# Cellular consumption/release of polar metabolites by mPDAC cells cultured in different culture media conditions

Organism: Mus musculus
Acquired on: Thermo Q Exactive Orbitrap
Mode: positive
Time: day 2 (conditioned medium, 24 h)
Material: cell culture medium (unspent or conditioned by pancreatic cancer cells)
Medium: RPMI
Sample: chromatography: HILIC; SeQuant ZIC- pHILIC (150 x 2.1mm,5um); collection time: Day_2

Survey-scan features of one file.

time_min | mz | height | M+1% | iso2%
6.90 | 523.470 | 9.1e4 | - | -
6.90 | 250.887 | 7.6e4 | - | -
6.90 | 161.165 | 7.0e4 | - | -
6.90 | 210.113 | 6.7e4 | - | -
6.90 | 688.068 | 6.7e4 | - | -
6.90 | 419.316 | 6.4e4 | - | -
6.90 | 88.803 | 6.3e4 | - | -
6.92 | 191.085 | 4.3e5 | - | -
6.92 | 144.081 | 3.3e5 | - | -
6.92 | 130.065 | 1.4e5 | - | -
6.92 | 87.026 | 1.2e5 | - | -
6.92 | 409.187 | 8.9e4 | - | -
6.92 | 158.096 | 5.8e4 | - | -
6.92 | 133.820 | 5.3e4 | - | -
6.94 | 150.077 | 3.9e5 | - | -
6.94 | 282.120 | 3.7e5 | - | -
6.94 | 150.086 | 2.0e5 | - | -
6.94 | 225.124 | 9.7e4 | - | -
6.94 | 242.158 | 9.7e4 | - | -
6.94 | 160.076 | 9.5e4 | - | -
6.94 | 159.490 | 9.5e4 | - | -
6.94 | 217.119 | 8.6e4 | - | -
6.94 | 522.873 | 8.1e4 | - | -
6.94 | 424.008 | 7.6e4 | - | -
6.94 | 150.019 | 7.6e4 | - | -
6.94 | 215.103 | 6.6e4 | - | -
6.94 | 158.611 | 6.3e4 | - | -
6.95 | 159.092 | 4.7e5 | - | -
6.95 | 138.049 | 2.9e5 | - | -
6.95 | 170.060 | 2.1e5 | - | -
6.95 | 150.035 | 1.5e5 | - | -
6.95 | 249.062 | 1.4e5 | - | -
6.95 | 680.480 | 1.2e5 | - | -
6.95 | 162.113 | 9.2e4 | - | -
6.95 | 323.161 | 6.8e4 | - | -
6.95 | 250.988 | 6.7e4 | - | -
6.95 | 247.167 | 6.5e4 | - | -
6.95 | 219.098 | 5.1e4 | - | -
6.97 | 146.060 | 6.4e5 | 12 | -
6.97 | 216.135 | 2.8e5 | - | -
